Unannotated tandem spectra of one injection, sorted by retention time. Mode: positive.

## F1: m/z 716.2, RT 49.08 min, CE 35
429.0  999 / 444.9  615
371.0  529 / 341.1  511
355.1  430 / 267.1  262
281.1  223 / 297.0  122
325.1  102 / 223.0  102
251.0  95 / 666.6  63
207.1  57 / 518.9  45
358.7  41 / 502.8  39

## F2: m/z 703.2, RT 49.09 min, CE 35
685.3  999 / 446.0  975
667.5  963 / 430.1  780
444.8  721 / 429.0  630
684.4  615 / 666.7  413
370.9  335 / 686.2  298
267.1  289 / 656.5  234
281.1  232 / 342.1  231
463.3  224 / 282.1  218
355.2  204 / 519.8  204

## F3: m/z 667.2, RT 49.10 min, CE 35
649.4  999 / 428.9  794
648.4  663 / 341.1  376
630.8  314 / 311.4  271
500.2  215 / 574.5  214
631.4  184 / 620.4  177
609.8  163 / 501.3  150
651.1  146 / 635.5  137
324.4  134 / 518.3  129
575.5  116 / 606.4  110

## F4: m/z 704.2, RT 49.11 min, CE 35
686.3  999 / 431.1  806
685.5  732 / 668.7  586
446.0  493 / 447.0  493
667.2  414 / 668.1  348
342.9  346 / 371.1  331
373.0  323 / 687.1  283
445.0  282 / 429.0  262
429.9  242 / 341.2  228
451.3  216 / 355.0  213

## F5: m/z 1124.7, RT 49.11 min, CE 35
1066.6  999 / 1065.6  552
1106.7  257 / 1105.6  132
995.6  76 / 1067.7  57
994.5  49 / 1038.7  36
1096.7  36 / 1095.6  21

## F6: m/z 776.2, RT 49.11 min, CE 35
740.5  999 / 503.1  748
281.1  740 / 757.6  682
370.9  439 / 758.6  434
739.4  337 / 429.0  333
445.0  269 / 701.8  245
702.7  238 / 341.0  228
267.0  197 / 355.2  179
325.0  161 / 645.3  147
502.4  146 / 759.6  124

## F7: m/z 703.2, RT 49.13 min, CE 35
685.5  999 / 684.7  727
667.6  559 / 429.1  485
430.0  473 / 446.1  470
371.9  452 / 341.0  279
371.0  273 / 355.0  266
503.3  258 / 445.0  255
666.7  248 / 665.5  224
686.5  214 / 651.6  210
281.1  199 / 671.9  176

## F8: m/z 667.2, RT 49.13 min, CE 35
649.4  999 / 648.4  804
429.0  618 / 341.1  387
631.5  277 / 574.4  261
500.4  228 / 311.4  204
658.4  145 / 650.6  134
445.1  127 / 638.7  127
651.4  118 / 621.4  115
620.6  112 / 324.4  104
325.3  103 / 610.4  101

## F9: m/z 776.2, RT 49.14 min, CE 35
740.5  999 / 281.2  851
503.0  600 / 429.0  446
371.0  415 / 355.0  346
445.0  242 / 341.1  229
267.2  184 / 739.6  179
296.9  176 / 758.5  154
502.3  153 / 757.5  143
518.8  122 / 265.0  104
702.0  100 / 249.0  99

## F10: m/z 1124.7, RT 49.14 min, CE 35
1066.6  999 / 1065.7  450
1106.7  227 / 1105.8  118
995.6  70 / 1067.7  64
994.6  42 / 1038.6  36
1096.7  34 / 864.6  24

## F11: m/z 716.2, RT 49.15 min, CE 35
429.0  999 / 444.9  638
371.0  565 / 341.0  519
355.2  494 / 281.1  245
267.1  231 / 297.0  120
325.1  111 / 223.0  107
251.0  82 / 207.2  72
666.8  51 / 358.7  46
518.9  40 / 284.9  27
249.1  24 / 666.0  24

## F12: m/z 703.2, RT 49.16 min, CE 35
684.5  999 / 667.7  888
685.5  845 / 445.9  635
429.1  594 / 430.1  543
444.9  470 / 341.1  421
666.6  411 / 372.0  367
342.1  331 / 370.9  327
356.1  298 / 281.1  243
686.3  209 / 282.1  208
503.1  193 / 645.3  169

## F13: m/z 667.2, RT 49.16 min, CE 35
649.4  999 / 648.5  900
429.1  827 / 341.2  637
650.3  397 / 428.5  323
500.4  282 / 620.3  266
354.9  255 / 311.4  229
574.3  227 / 325.1  218
631.2  217 / 610.4  191
651.1  186 / 609.5  185
575.3  158 / 580.1  158

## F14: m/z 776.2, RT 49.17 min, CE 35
740.6  999 / 502.9  549
281.2  528 / 371.0  455
429.0  409 / 739.9  298
355.1  278 / 444.8  274
757.6  257 / 341.1  189
758.7  150 / 701.8  143
249.0  133 / 266.9  126
645.8  124 / 297.1  83
702.4  74 / 519.0  67

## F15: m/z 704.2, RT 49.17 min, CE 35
686.5  999 / 685.5  833
431.1  516 / 668.7  516
447.0  360 / 370.9  343
372.7  291 / 354.9  267
430.1  262 / 667.7  243
341.1  207 / 657.5  200
429.0  195 / 268.2  189
342.2  170 / 687.5  170
539.0  159 / 357.1  158

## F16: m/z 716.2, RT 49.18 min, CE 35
429.0  999 / 444.9  612
370.9  518 / 355.1  484
341.0  483 / 267.1  249
281.1  231 / 297.0  130
223.1  98 / 325.1  94
207.1  79 / 251.0  79
666.4  66 / 358.6  44
518.8  37 / 502.9  27
285.0  25

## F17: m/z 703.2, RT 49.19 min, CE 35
685.4  999 / 430.0  804
667.4  638 / 684.4  551
446.0  392 / 429.0  391
444.9  342 / 371.0  325
372.0  183 / 356.2  178
666.4  168 / 282.1  158
355.2  152 / 503.4  151
686.2  149 / 297.4  139
267.1  137 / 281.0  133

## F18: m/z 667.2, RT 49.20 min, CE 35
648.5  999 / 429.1  900
649.5  695 / 341.0  299
631.3  268 / 574.3  263
311.3  256 / 575.3  212
325.2  172 / 500.2  170
651.3  165 / 650.6  158
399.4  156 / 426.5  150
443.6  139 / 606.5  129
620.2  129 / 634.6  127

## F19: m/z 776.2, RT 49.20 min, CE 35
740.7  999 / 281.2  824
502.6  536 / 444.9  471
758.5  456 / 428.9  424
355.2  391 / 341.1  310
503.3  301 / 371.0  296
739.6  257 / 701.8  257
757.5  207 / 267.0  191
518.6  181 / 711.6  125
702.6  122 / 767.0  105

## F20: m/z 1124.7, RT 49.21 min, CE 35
1066.6  999 / 1065.6  490
1106.6  278 / 1105.7  101
995.5  78 / 1067.6  58
994.6  41 / 1096.8  34
1038.7  33 / 864.5  22

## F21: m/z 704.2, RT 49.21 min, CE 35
686.5  999 / 685.6  951
431.1  687 / 447.0  626
668.1  479 / 429.1  391
371.0  355 / 355.0  342
430.1  320 / 444.9  281
668.9  278 / 643.4  255
223.2  238 / 445.8  221
299.1  211 / 356.9  209
343.0  206 / 554.3  200

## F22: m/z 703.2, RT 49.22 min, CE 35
429.9  999 / 685.4  851
684.6  717 / 446.0  548
667.6  499 / 356.2  461
371.9  411 / 444.8  380
370.8  374 / 281.1  349
355.1  336 / 428.9  318
666.7  293 / 611.5  182
433.9  178 / 267.1  176
525.5  165 / 314.9  163

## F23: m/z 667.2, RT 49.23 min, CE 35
648.4  999 / 649.4  827
429.1  442 / 574.3  296
341.2  245 / 630.9  241
500.6  232 / 621.3  222
311.3  187 / 610.2  185
573.2  183 / 650.3  146
609.3  145 / 538.3  139
651.0  125 / 445.1  124
631.5  123 / 325.4  122

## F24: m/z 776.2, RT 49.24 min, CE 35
740.6  999 / 281.0  736
502.9  598 / 428.9  487
371.1  297 / 355.2  282
445.0  247 / 341.1  215
739.8  183 / 267.0  180
297.1  151 / 518.7  127
325.1  102 / 249.1  75
265.2  73 / 370.5  63
757.5  61 / 631.5  55

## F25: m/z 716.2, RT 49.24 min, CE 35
429.0  999 / 444.9  690
370.9  571 / 341.0  532
355.1  470 / 281.1  258
267.0  250 / 296.9  132
223.0  111 / 325.1  104
251.1  72 / 518.9  64
207.2  58 / 666.8  47
666.1  41 / 358.5  34
502.9  31 / 284.9  30

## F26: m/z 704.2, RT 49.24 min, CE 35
686.5  999 / 685.5  979
447.0  826 / 431.1  798
668.6  543 / 372.8  490
370.8  456 / 343.1  410
666.9  406 / 430.1  396
283.3  360 / 372.0  360
342.1  334 / 357.2  328
645.6  316 / 445.0  311
445.8  308 / 657.6  274

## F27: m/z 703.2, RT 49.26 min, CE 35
685.4  999 / 428.9  491
430.0  472 / 446.0  454
667.5  416 / 684.5  354
370.9  291 / 371.9  286
666.3  275 / 356.1  238
686.3  215 / 355.0  211
445.1  204 / 341.2  174
223.1  161 / 296.9  155
503.3  144 / 670.5  118

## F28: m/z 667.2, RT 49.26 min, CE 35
429.0  999 / 648.4  723
649.4  698 / 631.2  401
341.0  332 / 574.4  296
311.3  290 / 650.6  250
501.6  239 / 620.8  189
638.4  181 / 355.3  176
610.3  172 / 325.4  166
443.3  156 / 621.5  152
554.3  146 / 499.8  146

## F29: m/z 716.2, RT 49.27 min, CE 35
429.0  999 / 444.9  725
371.0  570 / 341.0  539
355.1  447 / 267.1  299
281.0  230 / 297.0  144
325.0  117 / 223.1  115
251.1  100 / 666.7  63
207.1  60 / 519.0  49
358.6  47 / 666.1  38
503.0  32 / 285.0  27

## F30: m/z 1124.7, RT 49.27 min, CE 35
1066.6  999 / 1065.7  503
1106.6  252 / 1105.7  93
995.6  75 / 1067.7  46
994.7  46 / 1096.6  41
1038.6  39 / 864.4  22

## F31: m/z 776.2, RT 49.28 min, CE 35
740.7  999 / 281.1  910
502.9  774 / 371.0  512
428.9  489 / 355.0  390
445.0  376 / 740.0  225
341.1  217 / 267.2  202
518.9  147 / 757.6  117
758.7  102 / 739.4  95
296.9  89 / 265.1  87
249.1  68 / 502.2  68

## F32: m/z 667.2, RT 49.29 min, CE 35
649.5  999 / 429.0  530
648.3  449 / 341.0  291
574.3  209 / 650.9  188
554.0  147 / 575.4  140
631.1  138 / 311.3  125
621.5  124 / 443.2  123
620.7  98 / 501.4  93
630.5  91 / 415.2  89
355.0  89 / 499.3  79

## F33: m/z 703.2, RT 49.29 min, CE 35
685.2  999 / 430.0  921
446.0  905 / 667.6  733
429.0  627 / 372.0  534
445.0  520 / 371.0  381
342.1  367 / 355.0  347
356.2  304 / 341.1  264
684.1  231 / 267.2  186
666.5  175 / 314.4  139
296.9  129 / 372.6  126

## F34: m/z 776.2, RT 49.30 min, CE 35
740.6  999 / 502.9  912
281.1  677 / 757.6  584
428.8  429 / 370.9  409
739.7  335 / 341.1  305
758.6  266 / 297.0  264
701.9  240 / 267.0  237
355.2  234 / 553.4  195
645.5  179 / 759.5  124
445.1  118 / 548.4  117

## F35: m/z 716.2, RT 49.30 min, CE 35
429.0  999 / 445.0  625
371.0  526 / 341.1  492
355.2  482 / 267.0  268
281.1  223 / 297.0  121
325.1  101 / 223.0  98
251.0  96 / 666.7  77
207.2  71 / 358.6  48
518.8  46 / 285.0  25
502.7  25 / 249.1  21

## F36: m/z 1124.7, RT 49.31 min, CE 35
1066.6  999 / 1065.8  409
1106.7  251 / 1105.8  89
995.6  69 / 1067.8  65
1038.6  41 / 994.6  37
1096.7  36 / 864.6  26

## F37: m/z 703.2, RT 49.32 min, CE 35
685.4  999 / 684.6  689
430.0  539 / 371.9  413
446.0  397 / 371.0  397
428.9  355 / 667.3  353
444.8  299 / 356.1  292
342.1  234 / 341.1  178
668.1  173 / 282.2  153
503.3  130 / 671.6  117
355.2  110 / 644.6  101

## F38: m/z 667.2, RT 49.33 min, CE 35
649.4  999 / 648.4  987
429.0  815 / 631.2  704
620.8  340 / 341.1  326
574.5  318 / 651.2  297
355.1  283 / 311.3  251
610.3  242 / 575.4  241
501.3  238 / 607.0  232
500.4  215 / 444.5  190
324.5  181 / 603.1  181

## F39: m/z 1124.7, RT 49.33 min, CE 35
1066.6  999 / 1065.6  469
1106.6  281 / 1105.7  110
995.6  80 / 1067.6  60
1038.6  41 / 1096.8  37
994.6  35

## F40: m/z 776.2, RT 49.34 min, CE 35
740.5  999 / 281.0  919
502.9  687 / 429.1  456
371.0  375 / 445.0  318
355.1  315 / 341.0  211
267.0  185 / 518.8  147
265.0  121 / 757.4  117
325.1  110 / 296.9  100
758.5  92 / 739.3  90
415.1  80 / 249.1  74

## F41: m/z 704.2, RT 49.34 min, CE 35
447.1  999 / 431.1  927
668.5  821 / 686.2  754
685.5  570 / 429.0  340
355.2  308 / 430.0  292
341.0  283 / 445.1  282
667.6  273 / 553.8  254
281.1  230 / 687.0  229
373.1  195 / 370.9  191
283.1  191 / 679.1  181

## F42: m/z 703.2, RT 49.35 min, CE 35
444.9  999 / 429.0  943
430.0  760 / 445.9  703
371.0  700 / 355.1  677
666.8  626 / 667.7  554
341.0  416 / 666.1  399
281.1  374 / 372.0  373
223.0  272 / 685.5  246
342.0  238 / 684.5  221
297.0  221 / 356.1  207

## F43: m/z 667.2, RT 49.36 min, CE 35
648.5  999 / 429.0  759
649.5  679 / 340.9  370
621.4  298 / 311.3  297
574.3  245 / 324.9  228
610.3  202 / 651.1  189
519.0  182 / 499.2  152
620.3  142 / 575.3  127
652.5  126 / 501.3  108
573.2  100 / 631.1  96

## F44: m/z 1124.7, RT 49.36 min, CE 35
1066.7  999 / 1065.7  454
1106.7  202 / 1105.8  110
995.6  76 / 1067.7  67
1096.7  43 / 994.6  38
1038.8  29 / 1107.7  21

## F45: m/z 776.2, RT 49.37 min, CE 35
740.5  999 / 281.1  885
502.8  599 / 757.6  382
355.1  372 / 371.1  367
444.9  315 / 429.0  293
341.1  199 / 758.7  158
296.9  141 / 267.1  117
519.0  115 / 251.0  102
265.0  100 / 701.9  93
744.6  75 / 717.3  63

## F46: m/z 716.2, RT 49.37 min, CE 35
429.0  999 / 444.9  645
370.9  532 / 341.0  489
355.1  467 / 281.1  258
267.0  248 / 297.1  139
223.1  118 / 251.0  109
325.0  108 / 666.4  77
518.8  60 / 207.1  52
358.7  41 / 503.0  27
285.1  24 / 697.5  22

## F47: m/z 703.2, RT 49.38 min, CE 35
685.4  999 / 430.0  959
429.0  598 / 667.6  582
446.0  574 / 445.4  543
684.4  454 / 370.9  334
666.8  301 / 356.2  294
372.0  292 / 355.1  232
503.1  203 / 223.1  191
609.2  182 / 341.1  165
665.4  156 / 281.2  147

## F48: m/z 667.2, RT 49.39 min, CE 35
649.4  999 / 648.4  784
429.0  712 / 341.0  447
574.2  389 / 631.1  349
651.1  310 / 311.3  263
553.7  187 / 324.6  174
606.7  165 / 650.3  157
519.1  147 / 500.4  146
622.4  143 / 609.6  138
610.3  137 / 414.3  130

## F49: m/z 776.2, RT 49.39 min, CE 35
281.2  999 / 740.5  690
502.8  461 / 429.0  441
371.0  440 / 757.6  430
758.7  348 / 355.2  287
341.1  248 / 701.9  241
445.1  202 / 645.3  195
518.8  190 / 739.4  166
553.7  131 / 266.9  122
297.1  115 / 388.7  114

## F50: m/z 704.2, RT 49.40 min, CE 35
686.5  999 / 685.4  507
431.2  485 / 668.5  405
446.9  280 / 658.8  198
373.1  186 / 430.3  176
428.9  160 / 444.9  144
704.1  139 / 341.1  133
667.7  132 / 587.5  129
639.2  126 / 508.8  124
666.5  117 / 687.6  116

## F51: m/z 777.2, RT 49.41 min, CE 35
741.6  999 / 759.6  770
758.6  685 / 371.0  470
702.6  437 / 740.7  425
503.0  403 / 503.9  363
429.0  293 / 554.2  261
281.1  259 / 341.1  255
430.0  243 / 267.1  221
753.9  219 / 282.1  206
297.2  180 / 342.1  174

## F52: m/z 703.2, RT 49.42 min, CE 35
667.5  999 / 445.9  795
685.5  734 / 430.0  632
428.9  582 / 684.6  548
444.9  438 / 355.1  396
686.5  370 / 372.1  306
371.1  291 / 296.9  220
268.1  215 / 223.1  209
342.0  203 / 666.4  190
281.4  176 / 356.0  176

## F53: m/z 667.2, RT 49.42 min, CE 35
648.6  999 / 649.5  908
429.2  452 / 341.1  367
631.1  348 / 311.4  274
651.0  271 / 609.7  239
428.5  238 / 574.2  238
500.3  218 / 621.3  189
635.3  177 / 606.8  163
312.2  159 / 620.5  148
577.6  145 / 575.3  129

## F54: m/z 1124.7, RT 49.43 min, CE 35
1066.7  999 / 1065.8  453
1106.7  266 / 1105.7  74
1067.7  67 / 995.6  62
1096.8  46 / 1038.6  44
994.6  27 / 864.5  20

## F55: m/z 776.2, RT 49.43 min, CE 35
740.5  999 / 281.1  900
502.9  885 / 429.1  474
371.1  473 / 355.1  343
445.0  268 / 341.0  264
739.8  243 / 518.8  174
297.0  169 / 267.1  167
325.0  153 / 249.0  138
265.1  133 / 758.3  116
757.3  92 / 388.7  85

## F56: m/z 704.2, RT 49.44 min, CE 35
685.4  999 / 686.4  749
668.8  528 / 447.0  505
431.1  452 / 371.2  364
281.1  192 / 355.1  190
446.0  180 / 430.0  177
372.2  174 / 429.0  168
444.9  151 / 668.2  148
567.5  142 / 343.2  137
659.2  135 / 498.1  134

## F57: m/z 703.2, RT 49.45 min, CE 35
685.3  999 / 429.9  685
667.4  654 / 684.3  581
445.8  579 / 429.0  453
686.3  436 / 356.1  321
371.1  314 / 342.0  292
444.7  277 / 341.2  229
503.4  186 / 372.0  180
281.2  179 / 642.3  156
355.0  153 / 207.1  152

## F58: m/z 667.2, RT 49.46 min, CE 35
649.4  999 / 429.0  909
648.4  667 / 341.1  255
650.7  241 / 574.3  208
325.2  194 / 620.4  181
355.2  180 / 631.3  171
311.3  152 / 610.6  152
442.0  151 / 501.3  145
608.1  127 / 554.0  119
651.3  113 / 500.2  113

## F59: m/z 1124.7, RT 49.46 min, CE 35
1066.7  999 / 1065.7  555
1106.7  255 / 1105.7  125
995.7  71 / 1067.7  53
994.6  42 / 1096.8  36
1038.7  36 / 1037.7  22

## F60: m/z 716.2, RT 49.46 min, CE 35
429.0  999 / 444.9  597
371.0  554 / 341.0  497
355.1  459 / 281.2  247
267.0  245 / 296.9  133
223.1  114 / 325.0  97
251.1  86 / 207.1  56
518.8  51 / 666.6  50
358.5  43 / 285.1  31

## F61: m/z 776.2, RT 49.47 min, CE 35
740.5  999 / 281.2  874
371.1  552 / 502.9  540
341.2  504 / 445.0  488
355.0  481 / 757.6  468
429.1  454 / 758.4  246
297.0  223 / 267.0  211
739.9  185 / 519.0  184
701.8  171 / 759.3  167
265.0  152 / 702.8  126

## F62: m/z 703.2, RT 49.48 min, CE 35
685.4  999 / 684.6  576
430.0  454 / 445.9  421
667.6  399 / 429.0  356
371.0  301 / 445.0  294
372.1  277 / 686.2  201
342.1  195 / 666.6  180
503.2  169 / 281.1  145
267.0  145 / 282.1  128
341.0  126 / 670.6  109

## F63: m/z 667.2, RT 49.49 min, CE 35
649.4  999 / 648.3  575
429.1  378 / 574.3  267
621.3  235 / 575.4  215
631.2  192 / 340.9  158
519.2  154 / 500.3  151
501.2  147 / 428.3  144
311.5  126 / 620.1  114
411.4  109 / 592.2  106
325.4  105 / 609.4  101

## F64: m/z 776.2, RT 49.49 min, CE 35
502.9  999 / 281.1  966
740.7  939 / 371.0  642
740.0  602 / 429.0  601
355.1  414 / 341.1  357
445.1  296 / 757.5  220
267.1  220 / 519.0  202
325.1  153 / 758.7  130
249.1  117 / 251.0  98
759.5  95 / 297.1  91

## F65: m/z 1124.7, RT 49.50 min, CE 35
1066.6  999 / 1065.6  524
1106.7  227 / 1105.8  134
1067.6  88 / 995.5  67
994.6  47 / 1038.6  39
1096.7  25 / 1095.7  24
1107.8  22

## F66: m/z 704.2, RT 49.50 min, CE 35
686.4  999 / 685.5  482
446.9  378 / 668.8  362
431.0  361 / 445.0  254
373.0  252 / 672.5  225
370.7  203 / 687.4  185
341.1  179 / 357.2  177
658.4  162 / 342.1  153
667.7  152 / 281.1  146
267.0  146 / 659.5  124

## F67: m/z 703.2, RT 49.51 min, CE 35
429.0  999 / 445.0  917
430.0  873 / 667.4  832
370.8  708 / 666.5  635
446.0  622 / 685.4  568
355.1  523 / 341.1  400
684.6  362 / 372.0  337
356.0  292 / 342.0  273
223.1  219 / 282.1  216
518.8  199 / 267.1  182

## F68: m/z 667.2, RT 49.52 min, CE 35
428.9  999 / 649.3  933
648.4  694 / 631.3  482
574.5  481 / 650.2  339
341.1  320 / 500.4  310
620.5  310 / 311.3  295
324.9  257 / 621.4  257
554.4  247 / 575.3  210
610.4  197 / 443.2  187
609.1  147 / 283.3  146

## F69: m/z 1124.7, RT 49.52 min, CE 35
1066.6  999 / 1106.7  259
1065.7  242 / 1067.6  75
995.6  73 / 1096.8  41
1105.6  40 / 1038.7  32
1107.7  21

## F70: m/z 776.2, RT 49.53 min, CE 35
281.0  999 / 502.9  797
740.1  694 / 429.0  614
740.8  501 / 370.9  496
445.1  444 / 757.5  418
518.7  407 / 355.2  405
758.5  373 / 341.1  327
267.1  293 / 759.3  244
702.2  157 / 729.2  123
597.1  121 / 645.3  118

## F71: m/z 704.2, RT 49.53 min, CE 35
685.6  999 / 686.4  921
668.2  516 / 431.2  286
446.8  281 / 373.2  233
659.4  221 / 430.1  210
371.1  173 / 662.0  168
445.1  158 / 357.0  157
668.9  147 / 429.1  145
687.2  125 / 446.0  121
372.6  112 / 635.7  111

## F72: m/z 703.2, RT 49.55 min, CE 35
685.3  999 / 684.6  537
430.1  455 / 446.1  351
667.6  290 / 666.8  284
370.9  224 / 444.9  214
429.0  206 / 503.3  195
342.0  182 / 671.8  174
340.9  169 / 686.3  166
297.0  164 / 660.5  161
702.9  159 / 372.0  149

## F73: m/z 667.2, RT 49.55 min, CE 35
429.1  999 / 649.5  996
648.5  930 / 341.0  504
631.3  404 / 311.4  392
575.5  276 / 553.6  256
500.3  238 / 650.4  208
621.5  207 / 610.5  199
651.2  184 / 493.2  157
666.9  148 / 639.1  143
579.8  139 / 324.6  138

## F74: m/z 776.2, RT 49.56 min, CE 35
281.1  999 / 740.7  872
502.8  560 / 758.5  329
429.0  314 / 757.5  288
370.9  286 / 444.8  277
341.1  242 / 355.1  236
266.9  184 / 519.0  177
739.4  168 / 297.1  148
723.8  119 / 249.1  118
325.1  117 / 645.5  117

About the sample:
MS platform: LTQ-FT (Thermo Fisher Scientific)
Run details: a blank or control run
Data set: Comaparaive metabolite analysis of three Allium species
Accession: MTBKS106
